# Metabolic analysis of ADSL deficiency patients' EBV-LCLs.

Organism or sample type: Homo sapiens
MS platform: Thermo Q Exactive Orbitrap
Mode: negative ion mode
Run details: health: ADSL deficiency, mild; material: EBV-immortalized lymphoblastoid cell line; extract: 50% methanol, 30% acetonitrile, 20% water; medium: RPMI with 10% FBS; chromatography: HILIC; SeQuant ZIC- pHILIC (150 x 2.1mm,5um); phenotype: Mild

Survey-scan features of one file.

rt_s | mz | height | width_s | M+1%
740 | 96.980 | 6.3e5 | 8 | -
740 | 158.925 | 4.0e5 | 24 | -
740 | 394.847 | 2.7e5 | 14 | -
740 | 176.944 | 2.1e5 | 10 | -
740 | 97.974 | 2.1e5 | 28 | -
740 | 255.913 | 2.0e5 | 16 | -
740 | 194.973 | 1.7e5 | 10 | -
740 | 728.797 | 1.7e5 | 25 | -
740 | 632.783 | 1.4e5 | 14 | -
740 | 432.857 | 1.3e5 | 29 | -
740 | 356.862 | 1.3e5 | 17 | -
740 | 272.924 | 1.2e5 | 9 | -
740 | 256.910 | 9.6e4 | 18 | -
740 | 668.816 | 8.7e4 | 15 | -
740 | 176.959 | 7.5e4 | 8 | -
740 | 294.906 | 7.2e4 | 17 | -
740 | 232.903 | 7.0e4 | 23 | -
740 | 406.035 | 6.8e4 | 18 | -
740 | 253.217 | 6.1e4 | 8 | -
741 | 136.950 | 1.7e5 | 37 | -
741 | 125.900 | 1.6e5 | 24 | -
741 | 96.996 | 1.6e5 | 14 | -
741 | 99.082 | 6.3e4 | 11 | -
742 | 189.052 | 1.1e5 | 10 | -
742 | 176.928 | 1.0e5 | 16 | -
742 | 276.895 | 9.9e4 | 18 | -
742 | 96.953 | 9.2e4 | 8 | -
742 | 778.765 | 7.1e4 | 6 | -
742 | 194.962 | 5.0e4 | 11 | -
743 | 241.012 | 2.1e5 | 11 | -
743 | 364.945 | 1.3e5 | 11 | -
743 | 730.761 | 6.9e4 | 11 | -
743 | 104.036 | 6.5e4 | 9 | -
743 | 332.891 | 6.2e4 | 27 | -
743 | 127.015 | 6.1e4 | 10 | -
743 | 244.059 | 5.0e4 | 15 | -
745 | 352.891 | 1.4e5 | 33 | -
745 | 338.989 | 1.4e5 | 10 | -
745 | 535.038 | 8.7e4 | 10 | -
745 | 96.954 | 7.3e4 | 4 | -
745 | 196.098 | 7.3e4 | 105 | -
745 | 137.001 | 6.2e4 | 13 | -
745 | 269.213 | 5.7e4 | 15 | -
746 | 298.047 | 6.7e4 | 28 | -
746 | 110.000 | 6.5e4 | 19 | -
747 | 266.959 | 8.2e4 | 9 | -
747 | 264.161 | 6.8e4 | 24 | -
747 | 96.987 | 5.2e4 | 19 | -
748 | 140.035 | 9.9e4 | 23 | -
748 | 103.004 | 8.3e4 | 18 | -
750 | 96.979 | 3.4e5 | 10 | -
750 | 532.842 | 3.0e5 | 47 | -
750 | 587.031 | 1.4e5 | 9 | -
750 | 198.992 | 1.4e5 | 49 | -
750 | 219.164 | 1.1e5 | 24 | -
750 | 685.008 | 8.8e4 | 9 | -
750 | 96.996 | 8.4e4 | 13 | -
750 | 663.026 | 7.4e4 | 8 | -
750 | 387.011 | 6.2e4 | 13 | -
750 | 219.208 | 5.7e4 | 9 | -
751 | 282.021 | 3.2e5 | 9 | -
751 | 216.981 | 3.2e5 | 47 | -
751 | 289.033 | 2.2e5 | 11 | -
751 | 98.956 | 2.1e5 | 27 | -
751 | 176.944 | 1.4e5 | 16 | -
751 | 74.991 | 1.2e5 | 350 | -
751 | 85.004 | 1.2e5 | 91 | -
751 | 94.030 | 1.0e5 | 43 | -
751 | 95.976 | 6.0e4 | 8 | -
752 | 73.030 | 4.4e5 | 9 | -
752 | 161.046 | 1.7e5 | 231 | -
752 | 188.093 | 8.3e4 | 11 | -
752 | 90.028 | 7.5e4 | 10 | -
752 | 109.030 | 6.9e4 | 5 | -
752 | 159.965 | 5.1e4 | 10 | -
752 | 99.020 | 4.8e4 | 33 | -
754 | 434.865 | 2.8e5 | 49 | -
754 | 387.093 | 1.0e5 | 8 | -
754 | 750.778 | 7.8e4 | 16 | -
754 | 191.056 | 6.2e4 | 18 | -
754 | 87.020 | 5.4e4 | 13 | -
755 | 289.116 | 5.7e5 | 10 | 15
755 | 194.900 | 3.7e5 | 37 | -
755 | 132.030 | 3.6e5 | 10 | -
755 | 273.013 | 1.0e5 | 9 | -
755 | 182.997 | 7.5e4 | 10 | -
756 | 175.036 | 6.7e5 | 9 | -
756 | 140.986 | 6.6e4 | 43 | -
756 | 164.083 | 5.8e4 | 18 | -
756 | 139.007 | 5.6e4 | 25 | -
756 | 161.009 | 5.2e4 | 14 | -
757 | 73.030 | 4.1e5 | 11 | -
757 | 178.884 | 3.8e5 | 39 | -
757 | 199.007 | 1.9e5 | 38 | -
757 | 554.825 | 1.7e5 | 32 | -
757 | 652.802 | 1.4e5 | 30 | -
757 | 219.186 | 1.0e5 | 30 | -
757 | 284.268 | 8.0e4 | 72 | -
757 | 92.026 | 5.8e4 | 18 | -
757 | 570.790 | 5.0e4 | 29 | -
759 | 115.004 | 3.6e5 | 43 | -
759 | 125.900 | 1.8e5 | 20 | -
759 | 202.982 | 1.1e5 | 48 | -
759 | 354.839 | 9.0e4 | 23 | -
759 | 201.976 | 5.1e4 | 15 | -
759 | 460.028 | 5.1e4 | 8 | -
759 | 172.992 | 4.7e4 | 23 | -
760 | 362.051 | 6.3e5 | 11 | 13
760 | 298.964 | 2.7e5 | 38 | -
760 | 179.885 | 7.3e4 | 18 | -
760 | 215.002 | 5.9e4 | 18 | -
760 | 180.522 | 5.6e4 | 11 | -
760 | 115.060 | 4.8e4 | 44 | -
761 | 220.900 | 1.1e5 | 66 | -
761 | 159.103 | 5.1e4 | 18 | -
761 | 198.023 | 5.1e4 | 71 | -
761 | 272.000 | 4.9e4 | 6 | -
762 | 93.001 | 2.2e5 | 379 | -
762 | 150.971 | 9.1e4 | 16 | -
762 | 674.783 | 7.5e4 | 23 | -
762 | 149.009 | 7.1e4 | 16 | -
762 | 103.060 | 5.8e4 | 18 | -
762 | 222.765 | 5.7e4 | 19 | -
762 | 574.798 | 5.7e4 | 20 | -
764 | 115.040 | 4.3e5 | 8 | -
764 | 87.009 | 3.5e5 | 8 | -
764 | 113.036 | 7.4e4 | 29 | -
764 | 169.123 | 5.6e4 | 21 | -
765 | 319.044 | 1.1e5 | 13 | -
765 | 137.024 | 8.0e4 | 80 | -
765 | 219.191 | 4.8e4 | 18 | -
766 | 336.888 | 3.0e5 | 54 | -
766 | 238.911 | 2.5e5 | 98 | -
766 | 576.807 | 1.2e5 | 32 | -
767 | 102.056 | 7.1e5 | 15 | -
767 | 259.023 | 5.0e5 | 11 | -
767 | 373.101 | 2.6e5 | 9 | -
767 | 125.900 | 1.6e5 | 20 | -
767 | 357.000 | 1.1e5 | 9 | -
767 | 118.999 | 6.7e4 | 14 | -
767 | 176.944 | 5.9e4 | 10 | -
767 | 405.000 | 4.8e4 | 14 | -
769 | 96.973 | 1.7e5 | 27 | -
769 | 500.973 | 8.5e4 | 11 | -
769 | 424.978 | 7.0e4 | 19 | -
769 | 276.895 | 4.9e4 | 15 | -
770 | 275.089 | 1.2e5 | 9 | -
770 | 220.976 | 7.0e4 | 33 | -
770 | 323.029 | 4.7e4 | 28 | -
771 | 129.092 | 5.7e5 | 8 | -
771 | 88.040 | 4.1e5 | 98 | -
771 | 87.009 | 3.0e5 | 6 | -
771 | 325.520 | 9.4e4 | 9 | -
771 | 170.090 | 5.2e4 | 35 | -
771 | 696.764 | 5.2e4 | 16 | -
772 | 115.040 | 4.3e5 | 8 | -
772 | 303.084 | 2.0e5 | 10 | -
772 | 358.870 | 1.7e5 | 37 | -
772 | 282.963 | 1.1e5 | 9 | -
772 | 219.164 | 1.0e5 | 83 | -
772 | 352.851 | 9.4e4 | 27 | -
772 | 478.829 | 9.1e4 | 30 | -
772 | 205.160 | 8.5e4 | 27 | -
772 | 125.025 | 7.6e4 | 71 | -
772 | 338.067 | 7.0e4 | 10 | -
772 | 254.876 | 6.1e4 | 71 | -
772 | 315.058 | 5.6e4 | 140 | -
772 | 180.981 | 5.1e4 | 32 | -
774 | 116.929 | 3.9e5 | 21 | -
774 | 456.847 | 1.8e5 | 30 | -
774 | 598.788 | 6.7e4 | 18 | -
774 | 309.507 | 6.6e4 | 10 | -
774 | 500.811 | 6.4e4 | 35 | -
774 | 141.019 | 5.6e4 | 58 | -
774 | 219.141 | 4.8e4 | 34 | -
775 | 274.873 | 3.5e5 | 28 | -
775 | 284.911 | 9.0e4 | 10 | -
775 | 742.070 | 7.9e4 | 14 | -
775 | 275.872 | 6.1e4 | 30 | -
775 | 96.975 | 6.1e4 | 14 | -
775 | 480.983 | 6.0e4 | 20 | -
775 | 262.963 | 5.5e4 | 14 | -
776 | 193.035 | 6.2e4 | 53 | -
776 | 152.072 | 5.9e4 | 101 | -
776 | 158.009 | 5.1e4 | 46 | -
778 | 312.892 | 7.0e4 | 34 | -
778 | 210.992 | 5.3e4 | 48 | -
779 | 129.092 | 5.8e5 | 6 | -
779 | 380.852 | 1.1e5 | 67 | -
779 | 219.186 | 1.1e5 | 19 | -
779 | 146.046 | 9.8e4 | 19 | -
779 | 231.051 | 6.5e4 | 15 | -
779 | 176.944 | 6.3e4 | 13 | -
779 | 196.976 | 5.2e4 | 33 | -
780 | 138.971 | 6.4e5 | 6 | -
780 | 111.009 | 1.7e5 | 37 | -
780 | 187.025 | 7.1e4 | 11 | -
780 | 90.028 | 6.6e4 | 41 | -
780 | 100.004 | 6.3e4 | 25 | -
780 | 99.020 | 5.8e4 | 44 | -
